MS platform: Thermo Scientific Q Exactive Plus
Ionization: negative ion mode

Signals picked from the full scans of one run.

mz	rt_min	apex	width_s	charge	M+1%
506.3493	11.02	1.4e5	3	1	35
587.2881	11.03	5.9e5	6	1	38
190.9288	11.04	3.6e5	57	-	-
497.3492	11.04	1.0e5	10	1	28
483.3332	11.05	7.2e5	3	1	31
411.1851	11.05	4.1e5	4	1	23
343.1190	11.05	3.0e5	4	1	22
146.9661	11.06	6.8e5	5	-	-
382.1301	11.06	6.3e5	4	1	23
283.1190	11.06	4.8e5	4	1	14
640.3706	11.06	1.8e5	2	1	33
403.2707	11.07	5.5e5	14	1	21
242.1764	11.07	3.3e5	4	-	-
430.2273	11.07	1.9e5	7	-	-
397.2599	11.07	1.5e5	2	-	-
315.1355	11.07	1.3e5	3	-	-
605.2995	11.07	1.1e5	10	-	-
553.3388	11.09	8.4e5	4	1	28
464.1829	11.09	6.7e5	3	1	33
528.3448	11.09	5.9e5	3	1	39
831.5871	11.09	5.3e5	3	-	-
599.3440	11.09	3.0e5	5	-	-
877.5660	11.09	2.1e5	6	1	67
705.4012	11.09	2.1e5	6	-	-
315.0514	11.09	1.9e5	3	-	-
466.2650	11.09	1.9e5	6	-	-
479.3017	11.09	1.8e5	5	-	-
227.1292	11.10	7.5e5	4	-	-
961.6636	11.10	6.5e5	3	1	60
521.2739	11.10	4.2e5	4	-	-
505.2583	11.10	3.2e5	6	-	-
452.9748	11.10	2.0e5	5	-	-
467.2114	11.10	1.6e5	10	-	-
191.0352	11.10	1.1e5	8	-	-
995.6155	11.10	1.1e5	5	-	-
116.9286	11.11	8.9e5	8	-	-
97.4388	11.11	4.6e5	3	-	-
113.3228	11.11	4.4e5	5	-	-
101.8213	11.11	3.8e5	5	-	-
878.6137	11.11	3.8e5	5	-	-
203.8935	11.11	3.6e5	3	-	-
84.0091	11.11	3.5e5	7	-	-
851.5942	11.11	3.3e5	5	1	62
497.3126	11.11	2.7e5	8	-	-
453.6047	11.11	2.7e5	4	-	-
90.3970	11.11	2.5e5	3	-	-
868.5293	11.11	2.2e5	5	1	68
531.3001	11.11	2.1e5	6	-	-
93.0635	11.11	1.8e5	5	-	-
407.5518	11.11	1.8e5	4	-	-
525.2166	11.11	1.8e5	5	-	-
408.1555	11.11	1.6e5	5	-	-
407.0152	11.11	1.5e5	5	3	74
635.4165	11.11	1.5e5	7	-	-
525.3073	11.11	1.4e5	5	-	-
409.3159	11.11	1.3e5	5	-	-
490.2819	11.11	1.3e5	6	-	-
555.2634	11.11	1.1e5	8	-	-
96.9599	11.11	1.1e5	7	-	-
455.6782	11.11	1.1e5	5	-	-
93.1748	11.11	1.1e5	4	-	-
316.1361	11.11	9.4e4	7	-	-
445.1144	11.13	1.1e6	4	1	24
413.2008	11.13	7.3e5	4	-	-
821.5121	11.13	4.6e5	3	-	-
468.2601	11.13	3.1e5	5	-	-
529.2848	11.13	2.9e5	9	-	-
879.5809	11.13	2.3e5	8	-	-
870.5397	11.13	1.5e5	5	-	-
84.0077	11.13	1.4e5	8	-	-
462.2036	11.13	1.4e5	5	-	-
548.2094	11.13	1.3e5	8	-	-
552.2031	11.14	1.6e5	8	-	-
835.5582	11.14	9.8e4	6	-	-
492.2589	11.15	1.0e6	4	1	22
465.2392	11.15	1.3e5	4	-	-
313.1200	11.15	1.2e5	3	-	-
331.2494	11.17	5.9e5	4	1	28
507.2057	11.17	2.0e5	9	-	-
375.1853	11.17	1.8e5	4	-	-
553.2106	11.17	1.2e5	10	-	-
880.5847	11.17	1.0e5	5	1	57
540.3373	11.17	1.0e5	2	-	-
535.1464	11.18	5.4e5	4	1	29
421.2602	11.18	2.0e5	4	1	24
467.2659	11.18	1.8e5	7	-	-
514.2777	11.18	1.6e5	5	-	-
572.3266	11.18	1.5e5	3	-	-
270.1141	11.18	1.2e5	4	-	-
543.2557	11.19	1.1e5	6	-	-
525.2898	11.19	1.0e5	3	-	-
283.1555	11.20	8.1e5	4	1	15
423.2758	11.20	6.1e5	4	1	28
551.3054	11.20	4.1e5	4	1	36
895.5777	11.20	3.9e5	3	1	59
528.3007	11.20	1.2e5	3	1	29
555.2264	11.21	1.4e5	3	1	26
494.3145	11.21	1.1e5	3	1	39
541.2968	11.22	1.4e5	3	-	-
207.9315	11.22	1.2e5	28	-	-
639.3040	11.22	1.2e5	7	-	-
485.2221	11.22	1.1e5	4	1	25
645.2934	11.22	9.4e4	3	1	45
513.3438	11.23	1.1e6	3	1	31
466.1986	11.23	1.5e5	2	-	-
235.9265	11.23	1.5e5	38	-	-
438.1961	11.23	1.0e5	4	1	33
799.4638	11.24	1.7e5	6	1	53
336.1602	11.25	4.0e5	4	2	41
538.3222	11.25	1.1e5	3	1	34
379.0440	11.26	2.0e5	3	1	22
505.3655	11.26	1.6e5	3	1	26
467.2650	11.26	1.4e5	4	-	-
463.3072	11.26	1.3e5	4	1	24
504.3337	11.27	4.4e5	3	1	35
553.3210	11.27	2.7e5	3	-	-
499.3286	11.27	1.7e5	4	-	-
409.2239	11.27	1.6e5	3	-	-
395.2445	11.27	1.6e5	4	1	25
429.1958	11.27	1.5e5	3	1	26
257.1764	11.27	1.2e5	3	-	-
811.5611	11.28	1.1e6	2	1	51
146.9661	11.28	8.8e5	10	-	-
473.2525	11.28	8.1e5	3	1	26
490.2816	11.28	4.7e5	3	1	32
468.2600	11.28	3.5e5	2	1	23
441.2417	11.28	2.5e5	2	1	25
833.5431	11.28	1.3e5	2	-	-
569.3154	11.28	1.3e5	4	1	37
490.2434	11.28	1.2e5	2	-	-
511.3282	11.28	1.2e5	8	-	-
512.2627	11.28	1.1e5	2	1	18
551.1956	11.28	9.5e4	3	-	-
399.1853	11.28	9.5e4	4	-	-
522.3079	11.30	5.1e5	3	1	33
506.3129	11.30	2.3e5	3	1	28
855.5100	11.30	2.3e5	3	1	45
547.3882	11.30	1.8e5	2	-	-
413.2010	11.30	1.5e5	3	-	-
345.2287	11.30	1.4e5	5	1	22
465.3226	11.30	1.2e5	7	1	34
585.2727	11.30	1.0e5	5	1	33
495.2969	11.31	3.6e5	3	1	29
481.3176	11.31	2.2e5	7	-	-
257.0824	11.31	2.1e5	4	1	14
572.3265	11.31	2.1e5	3	-	-
397.2211	11.31	1.8e5	3	1	21
414.2501	11.31	1.5e5	4	1	27
392.2296	11.31	4.5e5	5	1	17
89.0245	11.33	1.1e6	7	-	-
815.5921	11.33	7.3e5	3	1	54
475.2684	11.33	6.8e5	3	1	28
470.2756	11.33	4.3e5	3	1	28
492.2973	11.33	4.3e5	3	1	26
621.2939	11.33	2.1e5	4	1	31
443.2574	11.33	1.8e5	3	1	27
567.3181	11.33	1.4e5	4	1	44
737.5214	11.33	1.1e5	3	-	-
837.5984	11.33	1.1e5	3	-	-
469.0758	11.34	6.2e5	3	1	21
464.0839	11.34	4.5e5	3	1	22
486.0660	11.34	3.6e5	3	1	22
809.3997	11.34	3.4e5	3	1	46
121.0295	11.34	2.4e5	20	1	9
569.3344	11.34	2.3e5	3	-	-
554.3170	11.34	2.1e5	3	1	35
517.2847	11.34	2.0e5	3	1	42
501.0136	11.34	1.5e5	3	1	29
508.0868	11.34	1.3e5	3	1	23
831.3824	11.34	1.3e5	3	-	-
486.1043	11.34	1.0e5	3	-	-
423.2758	11.35	5.9e5	3	1	24
561.3108	11.35	1.9e5	4	1	34
553.2877	11.35	1.2e5	3	-	-
423.2031	11.36	1.2e5	3	1	24
449.2552	11.36	1.1e5	5	1	24
464.1832	11.37	2.4e5	3	1	25
281.1763	11.37	1.9e5	3	-	-
265.1449	11.37	1.0e5	3	-	-
443.2117	11.38	2.0e5	7	1	21
520.3285	11.39	9.4e5	3	1	32
421.1308	11.39	4.6e5	4	1	20
572.3267	11.39	4.6e5	4	1	32
391.1261	11.39	1.3e5	3	-	-
519.3809	11.39	1.2e5	2	-	-
605.2986	11.40	1.1e6	4	1	36
469.2809	11.40	9.0e5	3	1	27
481.3174	11.40	2.5e5	4	1	29
569.3339	11.40	2.2e5	4	1	34
513.3435	11.40	2.0e5	4	1	35
607.3152	11.40	2.0e5	5	1	41
415.2162	11.40	1.2e5	3	-	-
527.3233	11.40	1.1e5	4	1	32
530.1308	11.42	4.7e5	3	1	27
481.0913	11.42	4.0e5	3	1	21
301.2024	11.42	2.8e5	4	1	19
539.2692	11.42	1.2e5	4	1	35
483.3335	11.43	8.9e5	3	1	32
492.3335	11.43	7.1e5	3	1	31
915.4018	11.43	2.8e5	3	-	-
